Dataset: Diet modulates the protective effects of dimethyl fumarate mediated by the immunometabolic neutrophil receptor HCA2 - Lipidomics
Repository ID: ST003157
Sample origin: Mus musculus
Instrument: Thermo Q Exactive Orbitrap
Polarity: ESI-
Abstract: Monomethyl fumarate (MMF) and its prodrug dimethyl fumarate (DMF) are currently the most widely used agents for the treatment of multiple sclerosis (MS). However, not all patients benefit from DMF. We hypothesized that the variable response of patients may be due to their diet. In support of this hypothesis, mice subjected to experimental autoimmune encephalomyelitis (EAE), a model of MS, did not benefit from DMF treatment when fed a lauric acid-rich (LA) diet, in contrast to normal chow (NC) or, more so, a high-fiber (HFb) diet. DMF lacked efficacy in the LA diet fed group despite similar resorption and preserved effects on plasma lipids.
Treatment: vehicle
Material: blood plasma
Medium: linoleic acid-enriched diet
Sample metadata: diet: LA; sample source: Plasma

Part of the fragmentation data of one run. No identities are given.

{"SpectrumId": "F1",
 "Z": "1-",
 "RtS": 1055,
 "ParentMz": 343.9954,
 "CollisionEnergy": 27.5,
 "peak_list": [[60.061, 15], [91.973, 45], [91.978, 28], [116.007, 21], [245.996, 20], [250.884, 23], [256.014, 36], [300.005, 100], [343.995, 50]]}

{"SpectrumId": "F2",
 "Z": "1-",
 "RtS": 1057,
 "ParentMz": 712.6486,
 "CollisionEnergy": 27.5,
 "peak_list": [[54.024, 33], [60.995, 38], [91.973, 100], [149.863, 54], [231.888, 50], [284.260, 55], [367.360, 47], [394.965, 46], [408.070, 51], [467.935, 54], [520.099, 53], [539.856, 49], [632.066, 50], [666.647, 87], [709.744, 53]]}

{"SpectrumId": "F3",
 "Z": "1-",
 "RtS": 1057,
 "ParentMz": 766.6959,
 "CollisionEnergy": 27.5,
 "peak_list": [[91.974, 57], [156.947, 16], [199.172, 100], [377.170, 15]]}

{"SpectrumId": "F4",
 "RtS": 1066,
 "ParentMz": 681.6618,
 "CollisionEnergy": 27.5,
 "peak_list": [[63.975, 31], [91.973, 100], [91.979, 70], [99.082, 38], [267.233, 50], [288.213, 44], [425.418, 52]]}

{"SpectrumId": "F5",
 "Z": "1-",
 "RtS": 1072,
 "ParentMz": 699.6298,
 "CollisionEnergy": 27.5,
 "peak_list": [[61.988, 100], [62.059, 21], [69.096, 24], [72.939, 22], [91.973, 75], [91.979, 43], [178.881, 26]]}

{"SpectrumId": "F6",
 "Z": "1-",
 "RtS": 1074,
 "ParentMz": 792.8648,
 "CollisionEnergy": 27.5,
 "peak_list": [[91.973, 100], [91.979, 66], [112.987, 77], [162.158, 37], [248.961, 63], [270.964, 38], [359.259, 48], [419.451, 40], [482.358, 39], [579.297, 39], [642.431, 46], [728.257, 47], [785.889, 40]]}

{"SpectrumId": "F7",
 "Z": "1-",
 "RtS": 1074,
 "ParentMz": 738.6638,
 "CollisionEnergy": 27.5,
 "peak_list": [[58.026, 7], [59.942, 8], [89.025, 100], [91.972, 20], [91.978, 26], [168.807, 9]]}

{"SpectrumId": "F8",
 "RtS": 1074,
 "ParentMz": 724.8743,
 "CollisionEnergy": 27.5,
 "peak_list": [[65.031, 25], [91.977, 100], [112.987, 66], [122.901, 27], [180.974, 32], [326.836, 33], [470.547, 35], [611.656, 30]]}

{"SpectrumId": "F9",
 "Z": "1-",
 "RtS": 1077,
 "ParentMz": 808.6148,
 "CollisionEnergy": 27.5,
 "peak_list": [[91.977, 100], [115.922, 75], [141.033, 33], [155.151, 38], [158.976, 46], [544.344, 38], [648.572, 34]]}

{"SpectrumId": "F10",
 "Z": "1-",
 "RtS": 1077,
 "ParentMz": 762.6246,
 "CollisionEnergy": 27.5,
 "peak_list": [[91.972, 41], [91.978, 67], [109.965, 22], [112.987, 100], [122.108, 24], [165.896, 23], [329.160, 26], [427.085, 25], [527.668, 26]]}

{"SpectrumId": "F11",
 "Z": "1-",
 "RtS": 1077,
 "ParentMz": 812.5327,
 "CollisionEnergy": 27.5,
 "peak_list": [[83.985, 25], [88.028, 26], [91.971, 56], [91.978, 100], [143.001, 31], [211.920, 29], [424.154, 33], [466.279, 32], [540.754, 36], [636.876, 35]]}

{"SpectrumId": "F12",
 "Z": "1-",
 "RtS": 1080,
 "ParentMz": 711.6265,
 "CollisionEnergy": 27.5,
 "peak_list": [[61.988, 100], [91.973, 8], [91.978, 8], [135.070, 4], [227.886, 4], [228.173, 4], [456.498, 4], [481.776, 5], [508.832, 4], [579.901, 5]]}
